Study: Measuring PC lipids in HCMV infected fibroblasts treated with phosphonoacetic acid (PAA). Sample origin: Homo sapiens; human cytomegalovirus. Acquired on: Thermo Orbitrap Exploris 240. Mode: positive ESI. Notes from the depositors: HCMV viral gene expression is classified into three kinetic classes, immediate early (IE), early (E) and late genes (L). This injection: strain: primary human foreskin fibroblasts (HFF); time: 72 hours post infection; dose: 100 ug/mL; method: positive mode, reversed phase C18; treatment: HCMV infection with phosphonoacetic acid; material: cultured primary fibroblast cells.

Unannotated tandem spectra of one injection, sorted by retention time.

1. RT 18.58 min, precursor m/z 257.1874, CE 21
76.8732 / 1
130.9816 / 1
162.0663 / 1
172.7986 / 1
195.0130 / 2
196.0056 / 1
210.0981 / 1
257.1876 / 100

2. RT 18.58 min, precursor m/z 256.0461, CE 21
125.1072 / 12
194.0093 / 58
256.0461 / 100

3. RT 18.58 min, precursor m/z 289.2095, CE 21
88.1121 / 100
126.8741 / 8
127.1434 / 10
201.0106 / 10

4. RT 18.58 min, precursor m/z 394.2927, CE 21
57.9881 / 57
72.9409 / 71
87.8694 / 58
119.9464 / 56
151.0286 / 84
209.1173 / 100
288.2146 / 59
346.8785 / 63
349.3343 / 62

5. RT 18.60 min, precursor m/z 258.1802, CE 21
61.0871 / 2
65.9422 / 3
83.9858 / 3
128.9128 / 2
196.0045 / 9
258.1790 / 100

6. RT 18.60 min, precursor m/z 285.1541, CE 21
63.8903 / 10
79.0735 / 12
116.9659 / 25
125.9855 / 11
126.1581 / 11
159.0136 / 54
201.0596 / 49
241.0911 / 35
243.1073 / 84
285.1539 / 100

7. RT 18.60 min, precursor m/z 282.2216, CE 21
108.0345 / 4
118.1212 / 4
142.0039 / 4
150.0523 / 4
282.2217 / 100

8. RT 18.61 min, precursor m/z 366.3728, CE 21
284.2948 / 7
366.3729 / 100

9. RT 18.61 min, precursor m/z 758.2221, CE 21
149.0451 / 6
281.0510 / 11
299.0618 / 27
341.0177 / 6
355.0696 / 11
359.0282 / 11
415.0365 / 7
429.0885 / 10
503.1064 / 11
758.2211 / 100

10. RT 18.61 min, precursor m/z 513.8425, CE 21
235.7909 / 66
261.8042 / 70
340.3802 / 64
363.7916 / 75
406.4497 / 61
408.7891 / 100
423.1880 / 70

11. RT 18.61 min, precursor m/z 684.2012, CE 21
73.0469 / 5
102.1280 / 7
221.0842 / 7
258.2331 / 5
299.0616 / 7
341.0178 / 11
355.0696 / 21
359.0284 / 25
429.0894 / 32
684.2032 / 100

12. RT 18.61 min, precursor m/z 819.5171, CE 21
156.1747 / 100
214.9888 / 51
418.9380 / 54
454.0108 / 48
584.0377 / 45
726.7549 / 45
812.8570 / 44

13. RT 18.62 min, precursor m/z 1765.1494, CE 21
180.8469 / 69
222.7352 / 69
239.0764 / 83
269.7319 / 73
349.2658 / 79
474.0274 / 79
567.9724 / 67
929.2944 / 83
1585.8379 / 81
1640.1973 / 100

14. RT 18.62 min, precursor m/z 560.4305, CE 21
64.9773 / 51
109.8427 / 39
150.1475 / 40
170.1540 / 100
345.9572 / 42

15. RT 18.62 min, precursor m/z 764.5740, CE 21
102.1277 / 100
764.5736 / 36

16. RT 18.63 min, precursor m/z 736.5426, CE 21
158.9492 / 3
184.9485 / 3
312.2782 / 3
399.2755 / 3
495.2662 / 4
551.3269 / 9
607.3906 / 13
647.3511 / 3
663.4526 / 16
736.5422 / 100

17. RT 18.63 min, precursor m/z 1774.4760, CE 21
200.4693 / 75
381.5497 / 86
543.2883 / 85
948.4096 / 81
1215.8831 / 90
1697.4359 / 100

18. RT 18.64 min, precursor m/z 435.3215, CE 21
55.7744 / 73
168.5753 / 66
179.6585 / 66
236.4692 / 67
240.2155 / 70
258.9138 / 67
435.3260 / 100

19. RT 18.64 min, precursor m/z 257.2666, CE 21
62.9376 / 1
98.1121 / 1
104.9204 / 1
106.8500 / 1
108.8818 / 1
160.9304 / 1
195.0125 / 3
196.0051 / 3
220.0197 / 1
257.2668 / 100

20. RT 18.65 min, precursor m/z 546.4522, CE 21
64.9775 / 39
75.9557 / 40
88.9221 / 43
115.0617 / 39
119.8661 / 34
156.1381 / 100
267.1637 / 36
282.0125 / 36

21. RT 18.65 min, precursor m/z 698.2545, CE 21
91.9097 / 26
99.0411 / 31
149.0450 / 36
221.0845 / 48
239.0946 / 26
295.1028 / 59
369.1223 / 51
698.2543 / 100

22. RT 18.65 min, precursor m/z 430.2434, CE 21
60.0808 / 18
64.9775 / 10
77.9849 / 8
158.9641 / 100
191.0062 / 8
283.0996 / 9
305.0005 / 10
430.2435 / 97

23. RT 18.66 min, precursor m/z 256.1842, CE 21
88.0757 / 1
125.1074 / 1
194.0093 / 4
256.1841 / 100

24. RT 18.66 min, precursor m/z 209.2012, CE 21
149.0232 / 4
209.2010 / 100

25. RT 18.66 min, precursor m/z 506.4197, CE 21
89.0598 / 67
102.1279 / 83
116.1068 / 100
190.0508 / 72
261.7401 / 88

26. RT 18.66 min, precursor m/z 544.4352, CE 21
76.9158 / 52
149.8528 / 50
227.0838 / 100
312.0328 / 48
316.7011 / 50
325.0496 / 57
388.1005 / 51

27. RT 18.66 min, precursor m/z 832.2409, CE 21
125.9151 / 7
149.0458 / 10
158.9639 / 7
221.0845 / 12
239.0951 / 7
271.3420 / 6
281.0523 / 11
299.0627 / 15
355.0694 / 44
832.2388 / 100

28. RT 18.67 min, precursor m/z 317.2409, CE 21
83.0446 / 5
102.1277 / 100
153.0163 / 6

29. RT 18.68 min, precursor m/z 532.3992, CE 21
114.1496 / 17
116.9684 / 20
142.1227 / 100
228.0281 / 15
234.1369 / 17
256.2794 / 19
395.0351 / 19
500.9592 / 17

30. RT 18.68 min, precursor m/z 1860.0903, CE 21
206.8199 / 90
213.8011 / 80
241.1096 / 78
341.4883 / 79
423.2880 / 100
548.2344 / 86
1020.0745 / 95

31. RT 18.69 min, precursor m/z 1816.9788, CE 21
160.1512 / 51
194.7836 / 42
202.2524 / 49
316.0724 / 41
646.5866 / 50
1342.5524 / 49
1759.0929 / 100

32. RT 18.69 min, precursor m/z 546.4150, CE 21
58.0228 / 39
59.9154 / 36
156.1383 / 100
240.1952 / 38
260.8323 / 44
276.7611 / 38
445.4036 / 36

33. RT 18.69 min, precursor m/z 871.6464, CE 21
123.9518 / 11
136.1310 / 11
209.2012 / 100
258.1080 / 11
258.2587 / 15
445.3722 / 13
783.7834 / 12
811.2439 / 12

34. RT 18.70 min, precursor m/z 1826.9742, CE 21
172.4649 / 80
175.6553 / 87
242.6016 / 84
272.5934 / 84
385.4644 / 100
421.7355 / 87
448.6136 / 83
476.8275 / 83
670.1595 / 88
794.1978 / 100

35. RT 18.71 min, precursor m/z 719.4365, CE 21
113.8619 / 60
202.0657 / 100
223.9718 / 52
299.3383 / 66
355.0538 / 65
489.8240 / 77

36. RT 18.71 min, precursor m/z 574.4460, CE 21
71.0611 / 61
95.1132 / 63
202.0653 / 100
240.7960 / 70
506.7835 / 72

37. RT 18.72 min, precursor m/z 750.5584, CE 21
88.1120 / 100
607.3925 / 1
663.4553 / 2
750.5579 / 61

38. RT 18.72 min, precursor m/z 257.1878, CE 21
66.8894 / 1
98.0237 / 1
111.8813 / 1
194.0088 / 1
195.0124 / 3
196.0054 / 1
257.1875 / 100

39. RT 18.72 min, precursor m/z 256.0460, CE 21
125.1073 / 8
194.0093 / 62
256.0460 / 100

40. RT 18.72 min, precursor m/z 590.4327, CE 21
68.9192 / 13
102.1277 / 100
103.0113 / 14
107.0087 / 15
151.1620 / 15
163.8757 / 14
330.8435 / 17
492.5373 / 14
590.4268 / 46

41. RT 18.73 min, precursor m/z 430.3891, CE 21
54.0482 / 7
60.0809 / 25
64.9775 / 18
93.9494 / 7
98.9842 / 9
99.8585 / 7
158.9640 / 100
160.9242 / 7
430.3886 / 10

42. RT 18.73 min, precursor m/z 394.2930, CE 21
56.0857 / 31
126.1640 / 31
149.0231 / 39
150.0266 / 55
169.1230 / 34
209.1173 / 100
321.3774 / 31
382.3045 / 34
388.2201 / 29
394.2961 / 34

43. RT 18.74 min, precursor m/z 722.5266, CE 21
106.0433 / 2
121.0303 / 2
255.2298 / 3
472.3548 / 4
495.2660 / 6
551.3278 / 22
607.3909 / 32
635.3823 / 3
663.4532 / 36
722.5270 / 100

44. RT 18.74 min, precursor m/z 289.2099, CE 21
88.1120 / 100
98.0719 / 10
136.9819 / 10
141.1046 / 10
217.9380 / 12
279.1010 / 10

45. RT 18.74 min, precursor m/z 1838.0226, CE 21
208.4494 / 75
279.8278 / 82
292.3027 / 74
474.6453 / 79
600.0093 / 83
996.1765 / 100

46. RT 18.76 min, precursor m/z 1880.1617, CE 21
210.3853 / 76
258.6917 / 85
343.2540 / 91
731.7178 / 82
1027.2662 / 87
1508.6287 / 100

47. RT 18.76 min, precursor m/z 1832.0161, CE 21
153.8712 / 79
166.4374 / 83
274.2254 / 81
379.7378 / 81
435.8359 / 89
498.8129 / 88
624.7427 / 100
1722.6111 / 89

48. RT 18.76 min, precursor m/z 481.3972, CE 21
102.0594 / 7
200.1397 / 6
283.1749 / 24
318.7927 / 19
319.7996 / 7
363.7898 / 100
381.7988 / 27
422.8389 / 46
423.8482 / 8
440.8481 / 8

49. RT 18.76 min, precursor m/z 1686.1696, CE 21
154.3182 / 78
324.3375 / 91
379.7235 / 78
487.6323 / 89
568.6306 / 100
716.8684 / 85
741.0973 / 88
895.9937 / 90

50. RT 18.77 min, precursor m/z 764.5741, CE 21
102.1277 / 100
607.3902 / 1
663.4534 / 1
764.5738 / 35

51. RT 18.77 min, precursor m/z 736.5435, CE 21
364.4314 / 3
401.0861 / 3
413.0080 / 3
447.3792 / 3
495.2646 / 3
551.3293 / 11
604.6600 / 3
607.3906 / 10
663.4526 / 12
736.5419 / 100

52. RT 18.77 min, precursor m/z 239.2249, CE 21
67.9408 / 5
89.0597 / 10
102.1277 / 100
128.8472 / 6
239.2251 / 7

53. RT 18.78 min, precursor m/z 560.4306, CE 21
161.0073 / 52
170.1537 / 100
190.8064 / 62
201.8739 / 55
203.0972 / 54
334.0357 / 55

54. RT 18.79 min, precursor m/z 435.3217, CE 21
71.9512 / 18
81.8773 / 19
94.0781 / 20
162.1433 / 21
235.9740 / 20
435.3255 / 100

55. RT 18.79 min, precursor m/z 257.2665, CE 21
133.8713 / 1
162.1653 / 1
195.0122 / 2
196.0046 / 2
257.2668 / 100

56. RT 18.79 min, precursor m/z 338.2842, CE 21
77.0682 / 5
207.1859 / 5
256.2634 / 72
256.8633 / 5
303.3038 / 10
321.3153 / 10
338.2860 / 100

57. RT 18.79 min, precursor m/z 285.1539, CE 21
54.9026 / 10
116.9660 / 49
159.0130 / 64
163.9406 / 12
201.0601 / 56
203.0856 / 53
241.0909 / 28
243.1072 / 63
249.9845 / 10
285.1537 / 100

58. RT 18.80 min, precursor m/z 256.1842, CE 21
125.1072 / 1
194.0092 / 4
256.1840 / 100

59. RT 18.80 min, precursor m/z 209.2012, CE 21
149.0233 / 4
167.0337 / 1
209.2011 / 100

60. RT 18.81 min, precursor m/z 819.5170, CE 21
102.3888 / 64
107.2157 / 79
108.2433 / 68
156.1386 / 69
156.1750 / 100
156.2344 / 62
228.6767 / 60
312.1721 / 60

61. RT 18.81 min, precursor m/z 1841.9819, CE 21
254.0435 / 76
254.5348 / 84
337.4660 / 98
358.5412 / 85
587.6215 / 78
751.1112 / 78
1175.7906 / 86
1272.3843 / 100
1752.7482 / 87

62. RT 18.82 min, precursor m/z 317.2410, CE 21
87.9358 / 11
102.1277 / 100
122.0836 / 9
211.9642 / 9
212.9515 / 10
275.7276 / 10

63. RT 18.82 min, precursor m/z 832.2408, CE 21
136.0751 / 5
149.0451 / 8
201.1128 / 6
221.0851 / 12
281.0537 / 9
299.0618 / 16
355.0699 / 55
379.9336 / 6
485.3330 / 7
832.2386 / 100

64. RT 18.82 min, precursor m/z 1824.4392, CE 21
155.7458 / 76
182.6351 / 72
185.2590 / 71
278.8525 / 77
287.4905 / 80
632.3515 / 100
774.6230 / 74
1362.6252 / 76
1511.6117 / 79

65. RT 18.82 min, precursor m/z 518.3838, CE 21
78.0894 / 23
128.1069 / 100
234.1066 / 20
240.1710 / 22
377.3024 / 23
380.2077 / 21
421.1925 / 21
421.2759 / 20
459.5464 / 23
477.1039 / 23

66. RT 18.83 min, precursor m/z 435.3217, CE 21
121.0785 / 86
133.0468 / 100
197.0805 / 80
323.1213 / 82

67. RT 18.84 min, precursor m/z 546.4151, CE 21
94.0497 / 35
156.1384 / 100
200.9357 / 37
281.9395 / 36
289.7626 / 37
312.7348 / 33
328.2728 / 32
527.3998 / 34

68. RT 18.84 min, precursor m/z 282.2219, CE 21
141.0604 / 4
178.9470 / 4
282.2217 / 100

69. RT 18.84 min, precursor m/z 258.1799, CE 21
52.9653 / 3
91.9588 / 3
111.9140 / 3
125.1074 / 4
168.8710 / 3
196.0045 / 7
243.8749 / 3
258.1790 / 100

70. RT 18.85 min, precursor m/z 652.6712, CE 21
82.9879 / 6
88.1121 / 100
103.8846 / 7
139.1382 / 6
165.9429 / 6
192.2276 / 8
209.8186 / 6
222.1693 / 7
565.5690 / 11
652.6737 / 35

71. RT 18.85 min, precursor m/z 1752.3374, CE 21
204.4982 / 100
341.4583 / 79
402.4842 / 84
421.8384 / 79
516.5469 / 76
1303.4677 / 87

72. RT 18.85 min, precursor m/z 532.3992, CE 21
84.8982 / 14
85.0272 / 12
142.1225 / 100
492.8405 / 13
509.9515 / 13

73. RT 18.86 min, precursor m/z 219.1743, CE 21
108.8739 / 2
110.9113 / 2
219.1743 / 100

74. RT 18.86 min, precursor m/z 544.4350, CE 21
64.9775 / 65
77.9964 / 64
115.0757 / 65
116.0488 / 59
120.0135 / 61
144.0349 / 78
167.9938 / 76
227.0832 / 100
246.1314 / 64

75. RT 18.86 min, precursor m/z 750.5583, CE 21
88.1121 / 100
551.3284 / 1
607.3914 / 1
750.5585 / 54

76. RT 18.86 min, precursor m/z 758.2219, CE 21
149.0448 / 8
281.0516 / 17
299.0614 / 27
341.0180 / 11
355.0697 / 14
359.0274 / 10
415.0352 / 9
429.0884 / 12
503.1065 / 8
758.2202 / 100

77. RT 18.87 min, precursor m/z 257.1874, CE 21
102.1236 / 1
169.8956 / 1
195.0128 / 2
196.0049 / 2
257.1875 / 100

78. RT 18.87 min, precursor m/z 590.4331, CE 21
75.9012 / 11
102.1277 / 100
125.8925 / 14
133.0567 / 12
164.8613 / 12
195.7995 / 13
208.0435 / 11
330.8436 / 17
379.4272 / 12
590.4343 / 29

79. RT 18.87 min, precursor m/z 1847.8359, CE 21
176.8279 / 82
178.7135 / 82
204.9781 / 77
279.5662 / 100
345.6995 / 87
408.6109 / 93
674.5508 / 91
1385.6794 / 89

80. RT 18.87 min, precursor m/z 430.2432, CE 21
60.0809 / 14
64.9775 / 13
85.8899 / 8
89.0991 / 8
121.1489 / 10
158.9642 / 91
260.3049 / 9
360.0284 / 13
387.1990 / 9
430.2426 / 100

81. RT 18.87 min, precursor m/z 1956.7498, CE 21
268.4354 / 100
317.8074 / 96
319.2744 / 97

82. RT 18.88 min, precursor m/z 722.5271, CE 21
145.8223 / 2
184.9326 / 2
245.9967 / 2
430.8539 / 2
495.2663 / 8
547.1273 / 3
551.3278 / 18
607.3910 / 32
663.4537 / 33
722.5266 / 100

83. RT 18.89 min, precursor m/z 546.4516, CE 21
75.0740 / 25
145.0035 / 24
156.1383 / 100
180.1842 / 27
237.0674 / 26
267.0329 / 26
383.7355 / 29
474.1624 / 28

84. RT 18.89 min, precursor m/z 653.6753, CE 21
88.1018 / 15
88.1120 / 100
89.1156 / 23
141.9393 / 14
154.9065 / 15
324.2540 / 20
395.7393 / 16
478.7852 / 19
522.4461 / 15
653.6752 / 34

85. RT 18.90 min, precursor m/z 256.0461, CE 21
88.0757 / 9
125.1071 / 7
194.0092 / 49
256.0460 / 100

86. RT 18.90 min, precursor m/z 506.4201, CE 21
74.7962 / 85
77.4299 / 86
80.8106 / 78
95.3021 / 76
102.1280 / 75
116.1070 / 100
117.5509 / 84
124.6022 / 74
150.5114 / 79
272.6293 / 77

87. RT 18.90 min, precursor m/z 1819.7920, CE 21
162.5350 / 74
186.0419 / 78
439.2831 / 77
477.4177 / 100
1005.7731 / 88

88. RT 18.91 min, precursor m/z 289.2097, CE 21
84.1209 / 9
88.1121 / 100

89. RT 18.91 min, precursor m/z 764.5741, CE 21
102.1277 / 100
663.4545 / 1
764.5740 / 35

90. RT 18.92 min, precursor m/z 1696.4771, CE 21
221.4809 / 91
276.9946 / 79
311.8112 / 78
528.3795 / 85
543.8851 / 80
582.9435 / 87
673.5883 / 87
740.8314 / 86
877.5787 / 83
1505.2666 / 100

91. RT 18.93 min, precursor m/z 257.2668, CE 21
55.8905 / 1
79.0203 / 1
130.1464 / 1
158.8451 / 1
172.1231 / 1
194.0090 / 1
195.0117 / 3
196.0058 / 1
257.2669 / 100

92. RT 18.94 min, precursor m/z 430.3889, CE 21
60.0809 / 25
64.9774 / 21
91.8796 / 7
96.0463 / 8
158.9639 / 100
175.1934 / 9
430.3881 / 21

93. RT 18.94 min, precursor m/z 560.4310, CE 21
136.1706 / 43
136.9208 / 50
158.9643 / 55
170.1542 / 100
237.0489 / 46
238.3020 / 44
261.8625 / 40
280.0628 / 47

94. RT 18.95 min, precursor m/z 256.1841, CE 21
125.1070 / 1
194.0093 / 5
256.1841 / 100

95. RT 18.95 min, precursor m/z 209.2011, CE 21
149.0233 / 4
209.2010 / 100

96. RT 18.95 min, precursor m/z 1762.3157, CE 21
256.5956 / 87
276.0255 / 84
458.1938 / 89
599.7346 / 81
850.5182 / 85
1010.4013 / 87
1042.8878 / 98
1129.3278 / 89
1248.6407 / 93
1308.9908 / 100

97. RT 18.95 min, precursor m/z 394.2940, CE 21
80.8676 / 37
103.0583 / 37
149.0236 / 68
150.0265 / 49
209.1174 / 100

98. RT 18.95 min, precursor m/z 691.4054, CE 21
74.9824 / 98
325.8865 / 91
385.6692 / 100
674.9382 / 99

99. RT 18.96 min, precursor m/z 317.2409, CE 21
58.0441 / 8
79.9093 / 8
97.9878 / 8
102.1277 / 100
202.0655 / 13
224.7927 / 8

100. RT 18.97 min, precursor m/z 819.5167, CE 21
102.9428 / 42
147.0393 / 42
147.9745 / 38
156.1749 / 100
171.8643 / 38
253.0133 / 42
457.2823 / 40
587.4702 / 44
709.3362 / 39
717.3775 / 40
